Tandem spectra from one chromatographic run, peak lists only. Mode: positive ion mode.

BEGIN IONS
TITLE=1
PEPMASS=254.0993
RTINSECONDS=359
254.0980 999
172.0945 651
109.1069 542
194.0816 542
107.0835 534
133.0997 480
237.2238 449
135.1163 441
239.1421 434
217.1958 426
139.1080 410
168.1556 410
219.2057 410
225.9078 410
129.1075 380
111.1178 310
195.9165 302
247.9921 294
END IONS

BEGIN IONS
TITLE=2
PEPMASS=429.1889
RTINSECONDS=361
429.1898 999
142.9383 183
307.2632 140
195.1215 121
115.0773 108
144.9455 107
349.2910 105
349.3258 100
162.1295 94
258.2834 92
371.1694 90
301.2058 88
227.0626 79
409.9203 78
314.9101 77
427.2781 77
193.0638 75
427.3588 72
END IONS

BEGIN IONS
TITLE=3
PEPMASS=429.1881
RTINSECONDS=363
429.1882 999
195.1225 194
142.9382 101
349.2901 96
308.2579 79
133.0860 74
350.2875 70
352.9840 70
371.1542 67
229.1463 66
405.2122 66
405.1499 60
349.2310 56
380.8447 56
359.1922 55
423.1667 55
259.1212 53
349.3965 50
END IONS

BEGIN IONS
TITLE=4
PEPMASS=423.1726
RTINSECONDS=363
327.2510 999
423.1725 541
211.1402 326
273.1711 255
317.2000 235
247.1552 230
209.1262 210
283.1714 187
325.8799 164
343.2297 159
405.1590 154
342.2728 152
228.1424 147
273.0112 147
406.1739 147
307.2601 144
229.1512 142
407.2063 139
END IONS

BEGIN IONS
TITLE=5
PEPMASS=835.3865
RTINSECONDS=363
429.1897 999
430.1871 875
835.3817 577
473.2118 559
550.2148 496
419.1443 379
547.2438 379
625.1822 379
214.1582 360
138.0974 354
161.1313 354
382.8491 341
769.1158 341
248.1613 335
756.4825 335
273.1754 316
656.0530 316
832.4911 310
END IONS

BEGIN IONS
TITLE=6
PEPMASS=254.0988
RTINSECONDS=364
254.0980 999
172.0954 664
173.0985 390
87.0482 385
175.1483 350
251.0853 345
81.0683 310
94.0738 305
185.1503 305
175.0615 295
221.1881 290
125.0982 285
236.9330 275
188.9374 245
194.0678 235
237.2225 235
235.2043 230
153.1232 220
END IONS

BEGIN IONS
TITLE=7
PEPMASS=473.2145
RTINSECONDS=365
473.2163 999
353.2615 113
350.2032 77
207.0043 70
356.1507 70
305.2154 64
142.9344 60
163.0370 60
455.2614 59
331.2054 57
119.0823 56
392.1820 56
431.2073 56
238.1647 54
414.2827 54
250.0217 53
385.2644 52
133.0860 51
END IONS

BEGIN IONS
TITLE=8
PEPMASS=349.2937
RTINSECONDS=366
253.2090 999
195.1199 470
349.2899 405
107.0712 350
261.1795 350
177.1173 320
239.1104 275
347.1185 265
133.0837 235
75.9573 225
151.1028 225
101.0591 200
164.9181 195
347.2778 190
329.1680 180
97.1036 130
256.7776 65
328.2346 60
END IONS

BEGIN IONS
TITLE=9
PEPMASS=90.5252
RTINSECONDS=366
79.0168 999
88.0257 616
90.5217 466
END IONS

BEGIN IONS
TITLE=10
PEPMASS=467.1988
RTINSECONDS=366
467.2000 999
387.2427 312
229.1410 212
405.2510 156
247.1543 140
423.0153 135
407.0917 130
317.1988 125
403.2343 115
361.2067 113
163.0979 111
394.6620 111
303.1582 108
211.1375 105
211.2068 105
178.1125 103
241.9128 99
227.2009 98
END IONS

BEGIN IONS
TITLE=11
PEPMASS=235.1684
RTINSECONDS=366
235.1647 999
140.8605 224
179.1038 201
180.1052 195
101.0611 162
219.1763 156
148.1194 146
141.0918 143
157.1016 136
122.1035 126
219.1204 110
180.2279 94
192.0845 58
END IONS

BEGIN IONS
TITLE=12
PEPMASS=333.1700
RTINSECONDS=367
253.2129 999
331.2958 292
272.2267 247
91.0540 217
319.2250 195
105.0302 191
149.0718 191
195.1184 191
254.2128 183
314.1725 183
239.8703 146
283.1579 131
315.0230 131
289.1773 123
322.3761 120
254.0201 101
297.2342 82
255.9087 30
END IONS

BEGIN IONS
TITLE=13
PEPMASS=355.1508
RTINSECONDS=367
355.1493 999
296.2909 254
142.9397 159
133.0860 148
331.1692 148
313.1840 139
245.2294 135
135.1187 130
215.1804 117
339.6591 117
287.2300 115
341.4090 113
317.1861 109
277.2051 100
282.2888 100
319.1221 100
253.0325 93
321.2777 91
END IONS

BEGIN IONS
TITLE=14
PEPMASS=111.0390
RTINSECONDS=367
108.0174 999
88.0218 985
100.0325 742
99.0171 599
END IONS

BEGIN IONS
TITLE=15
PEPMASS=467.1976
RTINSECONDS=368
467.1990 999
387.2427 609
408.1714 551
317.1931 465
247.1644 385
367.1603 379
269.9813 368
229.1472 362
273.1783 362
442.1865 356
283.9144 344
444.1618 339
339.1428 333
465.1635 327
270.2459 321
375.1477 321
318.2845 316
425.0744 316
END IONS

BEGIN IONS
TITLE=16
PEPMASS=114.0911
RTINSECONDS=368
114.0915 999
102.5111 202
END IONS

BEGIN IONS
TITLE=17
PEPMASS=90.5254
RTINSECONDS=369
79.0153 999
88.0218 742
78.4409 344
88.2028 344
87.5022 290
88.2252 230
78.4937 216
88.1020 149
88.1711 142
END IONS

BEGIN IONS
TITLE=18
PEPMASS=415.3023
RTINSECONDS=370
415.3038 999
355.1532 186
140.9100 145
296.2683 115
412.2013 106
288.1436 95
355.1083 93
240.0950 91
413.3443 90
199.1462 88
356.1542 88
322.2403 82
355.2132 79
281.2442 75
217.0741 73
331.2052 73
397.8632 73
298.1155 64
END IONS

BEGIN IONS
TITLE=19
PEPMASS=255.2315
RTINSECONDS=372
239.1565 999
95.0849 822
237.9131 725
85.0997 637
167.1440 637
97.1037 627
125.1137 627
233.1326 627
213.9206 617
183.9134 597
172.0941 587
237.2242 587
240.1505 587
87.0454 578
101.0950 558
219.2147 558
213.1353 519
129.0871 450
END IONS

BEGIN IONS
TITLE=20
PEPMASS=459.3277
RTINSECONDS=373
459.3315 999
300.3129 262
181.0883 216
381.7295 210
456.3732 200
443.1777 197
443.2614 197
109.0986 190
169.0719 180
295.2565 174
103.0350 157
444.1826 154
240.9336 151
347.2741 144
171.0941 141
244.0913 124
457.2787 111
379.1511 108
END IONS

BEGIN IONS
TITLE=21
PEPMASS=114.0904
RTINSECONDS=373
114.0905 999
92.0125 111
END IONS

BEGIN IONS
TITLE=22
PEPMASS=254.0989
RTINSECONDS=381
172.0970 999
210.0730 503
219.8950 503
239.1473 443
87.0439 437
237.2268 404
95.0849 377
252.1700 311
157.1216 298
183.9727 291
239.1689 291
97.1057 278
163.1461 278
231.9019 265
END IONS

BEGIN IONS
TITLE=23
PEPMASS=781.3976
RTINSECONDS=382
781.3956 999
341.2621 404
575.3631 276
417.2782 272
365.1391 242
440.2866 234
89.0637 221
704.5241 221
321.1637 217
381.1627 217
661.4816 217
762.4537 217
378.1492 213
779.5149 208
303.1410 204
549.8370 204
558.8373 204
391.1079 200
END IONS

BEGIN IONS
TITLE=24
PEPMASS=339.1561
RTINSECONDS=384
339.1531 999
142.9409 567
167.1055 244
211.2039 239
337.2271 235
111.1178 216
269.0511 211
318.0788 206
152.0941 197
337.0994 192
280.7778 188
321.2705 183
279.1314 174
275.1997 160
END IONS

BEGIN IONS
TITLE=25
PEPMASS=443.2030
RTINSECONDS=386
363.3101 999
443.2025 855
133.0850 245
364.3135 193
363.2689 168
89.0580 157
195.1257 151
177.1217 149
183.0787 145
262.1443 136
365.0708 132
151.0980 128
361.2787 126
117.0928 124
182.9469 115
419.1750 111
302.2729 107
365.3177 103
END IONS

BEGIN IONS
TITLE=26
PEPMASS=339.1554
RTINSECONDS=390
339.1544 999
301.1455 252
185.1420 246
152.0597 174
307.0401 155
175.1087 138
272.0461 130
300.1474 130
296.2905 122
121.1039 102
263.2363 91
337.1174 86
337.2306 86
259.2073 83
296.3162 58
309.1511 55
207.8573 39
295.2154 39
END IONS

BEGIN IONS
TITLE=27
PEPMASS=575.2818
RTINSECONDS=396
575.2820 999
455.3396 105
275.2027 83
495.3820 82
495.3228 80
319.2353 75
527.0139 65
566.7169 64
389.2267 63
238.9811 60
406.2534 60
268.1158 57
83.0816 56
257.2426 56
405.2163 55
89.0617 54
239.0026 53
243.1385 52
END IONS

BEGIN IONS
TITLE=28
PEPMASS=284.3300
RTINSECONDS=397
284.3318 999
171.1382 194
107.0834 170
117.0819 170
99.1159 160
107.0546 152
167.1541 145
201.1400 145
209.1891 145
257.1374 142
103.0753 139
97.0644 137
109.1047 134
115.0729 134
85.1033 126
135.1162 114
189.1203 114
247.2411 114
END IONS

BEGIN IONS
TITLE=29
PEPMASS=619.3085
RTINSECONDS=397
619.3085 999
499.3559 205
447.3636 83
133.0919 82
291.2190 75
301.1365 73
283.1776 71
287.1388 68
387.9844 67
528.3199 66
227.1403 65
299.1803 65
127.0309 64
515.3629 63
99.1140 62
265.0960 62
391.9768 62
312.1326 59
END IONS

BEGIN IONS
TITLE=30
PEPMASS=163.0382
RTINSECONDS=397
163.0399 999
143.9943 243
118.9629 202
146.0003 176
END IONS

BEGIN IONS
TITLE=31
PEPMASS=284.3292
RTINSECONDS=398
284.3309 999
265.2503 211
83.0871 105
227.1984 99
131.1050 98
226.1677 93
185.1663 92
265.2106 83
242.0301 82
101.0610 79
235.1766 76
247.2943 76
130.0895 74
95.0848 71
121.0995 71
107.0876 70
204.0118 70
85.1033 68
END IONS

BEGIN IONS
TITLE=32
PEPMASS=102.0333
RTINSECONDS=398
97.0274 999
97.1213 185
END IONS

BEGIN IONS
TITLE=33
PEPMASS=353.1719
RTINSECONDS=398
142.9375 999
176.9866 788
331.2919 641
213.1460 631
309.0567 557
270.2457 526
315.1462 462
313.2892 452
351.2580 410
172.9373 400
278.8954 400
324.9329 400
326.9355 400
332.1065 379
132.0924 357
147.0760 357
331.2123 336
331.3462 336
END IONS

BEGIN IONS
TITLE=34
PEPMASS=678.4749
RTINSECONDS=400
661.4303 999
600.4695 833
436.6732 727
434.6609 675
125.0826 622
209.1232 570
412.8555 570
668.4427 570
678.4695 570
353.1823 552
177.1157 535
247.2132 535
89.0618 526
345.2987 526
313.2120 517
142.9349 491
287.1660 482
675.1151 482
END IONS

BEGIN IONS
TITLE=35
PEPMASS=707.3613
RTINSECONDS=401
707.3615 999
587.4148 148
588.4126 79
607.4290 56
606.4236 53
608.4309 50
395.1798 44
451.2575 40
257.0102 39
564.9016 39
705.7516 39
396.2393 39
442.2993 39
272.1511 38
137.0527 37
172.1019 36
627.4680 36
383.2792 35
END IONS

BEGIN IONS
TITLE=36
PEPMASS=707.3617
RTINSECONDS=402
707.3594 999
587.4092 154
607.4204 81
588.4155 58
605.4210 55
589.4094 43
178.1072 35
383.1913 35
627.4692 34
396.1857 34
460.1735 32
112.0733 31
606.4207 29
307.1970 28
177.1084 28
686.3962 27
696.9569 27
158.1224 26
END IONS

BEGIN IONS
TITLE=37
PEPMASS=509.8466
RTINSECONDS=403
507.3213 999
177.1097 892
89.0594 854
417.2409 800
133.0851 714
188.1057 682
509.8520 655
169.1986 628
199.1210 526
309.2771 505
377.2091 462
508.3365 440
505.2743 419
230.1524 414
144.0756 408
501.8334 403
232.1330 398
91.0748 392
END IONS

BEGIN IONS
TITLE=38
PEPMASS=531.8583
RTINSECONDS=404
529.3444 999
521.8747 839
395.1925 801
490.3101 778
86.1057 671
195.1354 663
382.2774 610
530.2687 610
89.0600 541
188.1049 534
155.0998 511
294.2088 511
292.2413 503
309.2736 496
172.0941 488
253.1337 488
436.7648 473
506.2802 473
END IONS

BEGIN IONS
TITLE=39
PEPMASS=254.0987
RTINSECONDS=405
254.0980 999
172.0940 841
87.0442 393
107.0506 329
89.0581 295
239.1494 273
214.0213 252
109.0384 248
194.0843 226
219.2145 209
173.1335 196
231.0822 192
237.2189 166
231.9230 154
215.2008 145
203.8757 132
214.7548 98
112.0754 90
END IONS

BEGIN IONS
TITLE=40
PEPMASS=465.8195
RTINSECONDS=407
124.0819 999
89.0606 945
454.8218 792
457.8062 792
373.2032 669
451.3609 653
177.1087 645
456.3181 607
166.0874 569
352.1963 561
463.3252 561
133.0859 546
231.1095 538
413.2758 530
232.1235 522
261.7131 522
425.1181 522
357.7732 500
END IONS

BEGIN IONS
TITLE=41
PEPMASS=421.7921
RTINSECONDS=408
407.3311 999
188.1023 782
177.1137 670
329.1853 618
326.7239 486
419.2969 460
210.1221 447
166.0921 440
172.1203 434
239.1506 427
127.0423 414
327.7056 414
413.2737 408
414.2789 408
316.2204 401
383.1993 401
228.1695 388
294.2056 388
END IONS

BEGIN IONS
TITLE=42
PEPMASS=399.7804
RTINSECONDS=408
281.2439 999
277.0928 840
389.2822 602
179.1435 547
391.7729 531
114.0879 500
188.0995 491
349.1811 484
179.9426 476
177.1051 468
297.6801 468
197.1094 460
357.2307 460
391.2580 452
278.1593 444
309.2817 444
180.1880 428
185.0908 420
END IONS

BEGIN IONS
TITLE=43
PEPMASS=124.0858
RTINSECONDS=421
124.0887 999
123.9646 245
124.0375 222
123.0896 181
124.1351 65
END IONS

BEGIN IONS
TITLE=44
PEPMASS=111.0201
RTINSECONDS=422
75.9937 999
109.0202 942
87.9939 870
87.0009 842
79.0177 714
97.0313 656
END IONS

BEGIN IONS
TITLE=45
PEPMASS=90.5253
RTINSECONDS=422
88.0237 999
79.0160 513
END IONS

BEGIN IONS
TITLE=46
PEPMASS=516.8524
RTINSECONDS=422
508.3419 999
516.8510 714
133.0845 586
89.0596 526
254.1394 468
85.0997 458
506.3707 458
177.1142 428
377.2162 394
506.8723 374
168.0139 359
399.2787 354
102.0695 340
155.0949 340
144.0732 335
375.1979 335
240.0792 330
128.0683 325
END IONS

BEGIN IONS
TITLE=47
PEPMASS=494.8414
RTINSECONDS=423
486.8225 999
133.0859 892
486.3209 779
144.0780 751
395.7213 559
177.1116 463
124.0797 429
454.4602 429
173.1310 418
333.1910 418
243.1544 401
232.1352 390
210.1145 384
279.2112 384
271.2633 372
254.1389 361
118.0844 356
177.0027 350
END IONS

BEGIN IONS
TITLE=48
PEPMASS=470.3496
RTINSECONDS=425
133.0854 999
362.2252 940
90.0646 729
373.7122 664
462.3368 635
199.1238 523
122.0640 447
177.1058 447
370.7267 417
188.0967 388
243.1635 370
142.9420 359
331.1714 359
454.3329 353
89.0559 347
262.1056 347
172.1254 341
432.8352 335
END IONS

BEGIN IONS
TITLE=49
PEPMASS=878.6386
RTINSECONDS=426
878.6387 999
133.0848 534
183.2138 349
427.2223 344
569.0810 344
302.0204 310
177.1114 301
397.1181 296
265.1685 271
510.7806 271
89.0580 257
721.3821 257
227.2393 252
450.9998 252
448.8282 242
664.8599 242
786.9805 242
424.7012 238
END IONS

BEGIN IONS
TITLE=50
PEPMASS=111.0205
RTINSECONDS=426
91.0254 999
109.0072 802
100.0116 676
92.9492 647
109.1172 310
END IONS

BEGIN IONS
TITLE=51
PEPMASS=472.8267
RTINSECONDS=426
89.0561 999
279.2043 951
464.3214 761
166.0884 602
259.1593 602
85.1070 547
177.1083 539
133.0830 531
373.7207 507
377.2025 507
373.2073 484
405.4326 476
326.9643 468
111.1094 460
393.3163 460
461.8335 460
232.1258 452
281.1875 452
END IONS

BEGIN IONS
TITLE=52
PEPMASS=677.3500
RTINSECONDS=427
677.3500 999
557.4072 179
597.4615 132
577.4244 106
568.2988 95
395.2702 91
398.2099 91
195.0615 86
381.1974 85
575.4342 85
669.9338 81
273.8360 79
309.1895 78
217.1033 77
235.7959 77
560.4311 77
186.1224 74
675.3961 74
END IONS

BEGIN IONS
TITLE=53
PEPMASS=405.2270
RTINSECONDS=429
325.2695 999
326.2760 247
307.1689 103
214.0532 67
345.2394 67
291.2292 65
369.1573 65
143.0465 64
133.0882 62
166.0893 60
157.0916 58
175.9884 57
308.7493 57
339.1718 56
403.3299 54
325.7576 50
327.2663 49
335.1639 48
END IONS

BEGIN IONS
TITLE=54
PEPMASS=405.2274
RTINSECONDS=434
326.2840 999
325.2693 960
367.2469 413
176.1100 385
165.0204 357
347.3263 335
347.2040 312
99.0765 296
323.9916 279
344.1806 279
223.9463 257
403.3105 246
135.9241 240
277.2616 240
391.3402 240
403.1788 240
367.1782 234
327.2487 229
END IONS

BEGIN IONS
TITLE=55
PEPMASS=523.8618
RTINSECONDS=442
523.8563 999
515.8504 643
133.0866 595
89.0610 555
177.1127 500
329.3040 419
471.3254 411
465.2185 404
515.3453 367
127.1678 327
117.0885 309
521.8660 305
221.1350 283
512.0085 275
392.7571 264
102.0668 261
485.1711 261
286.7150 253
END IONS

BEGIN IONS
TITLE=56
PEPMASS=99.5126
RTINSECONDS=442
97.0078 999
99.5123 767
END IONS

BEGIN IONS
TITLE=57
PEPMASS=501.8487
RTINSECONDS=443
493.3354 999
501.8444 482
384.2390 452
133.0857 443
177.1073 381
493.8369 351
210.1148 339
111.0780 267
482.2707 264
114.1389 257
232.1426 257
308.7252 254
499.8599 241
354.2550 234
327.1947 218
490.8589 218
175.0983 215
166.0946 211
END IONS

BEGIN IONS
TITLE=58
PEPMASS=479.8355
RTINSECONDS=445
469.8487 999
188.1104 973
133.0830 960
371.2228 960
469.3490 897
212.0079 884
366.4357 884
233.1388 858
232.1292 819
233.0750 819
89.0581 807
175.0957 807
370.7369 807
286.3044 794
362.2164 794
419.2176 794
83.0655 781
144.0756 781
END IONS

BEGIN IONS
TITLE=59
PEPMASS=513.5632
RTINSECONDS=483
507.5267 999
133.1305 930
505.5522 524
505.0484 512
177.1720 500
508.0202 463
89.0895 424
344.3657 424
188.1696 416
395.3628 380
243.2350 362
513.5573 321
117.1296 284
131.1139 284
232.2061 277
384.3766 277
508.5237 274
506.0473 252
END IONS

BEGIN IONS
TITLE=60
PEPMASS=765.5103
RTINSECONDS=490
765.5093 999
705.5089 200
686.5353 187
705.3815 152
763.5135 135
763.3983 113
253.0419 110
686.0782 110
713.4320 107
687.5386 102
763.4457 101
155.1765 99
344.2872 99
527.3383 93
133.0790 88
231.1607 88
329.2581 87
562.3058 87
END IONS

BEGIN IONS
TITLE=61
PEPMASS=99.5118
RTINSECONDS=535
97.0086 999
88.5037 860
99.5123 809
END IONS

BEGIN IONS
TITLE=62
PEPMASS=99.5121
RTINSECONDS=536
88.0025 999
97.0117 671
80.9377 575
89.0000 383
END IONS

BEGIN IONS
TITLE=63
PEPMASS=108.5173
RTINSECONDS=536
108.5015 999
108.0769 854
108.0567 757
108.7024 644
END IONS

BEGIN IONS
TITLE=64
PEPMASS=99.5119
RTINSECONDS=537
97.0078 999
80.9359 917
98.0010 819
86.9434 704
END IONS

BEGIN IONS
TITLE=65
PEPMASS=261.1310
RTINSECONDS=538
261.1302 999
207.1388 150
220.0897 147
132.9875 135
204.0717 135
245.0770 132
243.1513 127
152.9781 122
156.9124 112
185.1043 107
221.0019 97
202.0944 82
233.8861 62
219.9718 47
176.0783 45
238.8770 40
247.1290 15
END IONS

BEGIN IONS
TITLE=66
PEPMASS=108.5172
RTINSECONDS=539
108.5201 999
99.4370 268
END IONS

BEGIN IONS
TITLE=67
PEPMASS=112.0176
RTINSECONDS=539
106.0166 999
110.0163 982
109.0214 933
75.0694 599
82.0918 200
END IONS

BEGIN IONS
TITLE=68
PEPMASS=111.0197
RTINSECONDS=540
100.0107 999
101.9343 692
98.0050 184
END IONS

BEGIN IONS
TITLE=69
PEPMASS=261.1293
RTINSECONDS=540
261.1301 999
218.1123 276
154.0470 191
212.9758 191
79.0460 179
185.9870 175
125.0359 160
244.1193 160
202.0943 141
259.2844 132
189.0905 128
218.1828 116
202.9827 113
179.9772 53
238.7786 19
END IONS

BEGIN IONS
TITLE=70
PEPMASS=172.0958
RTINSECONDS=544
172.0942 999
139.9913 261
112.0754 220
95.0830 97
74.8921 31
END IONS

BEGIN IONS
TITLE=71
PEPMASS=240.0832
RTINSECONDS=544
172.0966 999
158.0800 847
240.0827 695
158.0974 616
177.1111 464
167.0541 440
130.1622 431
201.1148 424
123.1139 352
111.0780 304
220.8659 288
210.0499 272
87.0417 192
129.0691 112
END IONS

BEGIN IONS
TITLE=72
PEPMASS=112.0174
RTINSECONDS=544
100.0100 999
109.0193 888
88.0032 487
89.0056 478
98.9598 478
101.0151 384
END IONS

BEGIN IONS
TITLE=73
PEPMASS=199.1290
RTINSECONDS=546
199.1258 999
148.9723 454
151.9642 306
175.0141 291
180.9759 249
140.0619 220
169.9520 124
END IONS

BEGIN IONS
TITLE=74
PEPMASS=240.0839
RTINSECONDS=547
172.0969 999
240.0834 699
200.1041 544
197.1205 536
158.0785 463
116.9724 414
216.9922 406
160.0933 357
193.1716 325
199.1744 276
195.0078 252
END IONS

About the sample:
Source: Homo sapiens
Acquired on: maXis
This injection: material: skin swab, Face; treatment: personal products before study; method: C18 positive ESI, maXis Q-TOF; time: week 0; clinical group: healthy
Dataset: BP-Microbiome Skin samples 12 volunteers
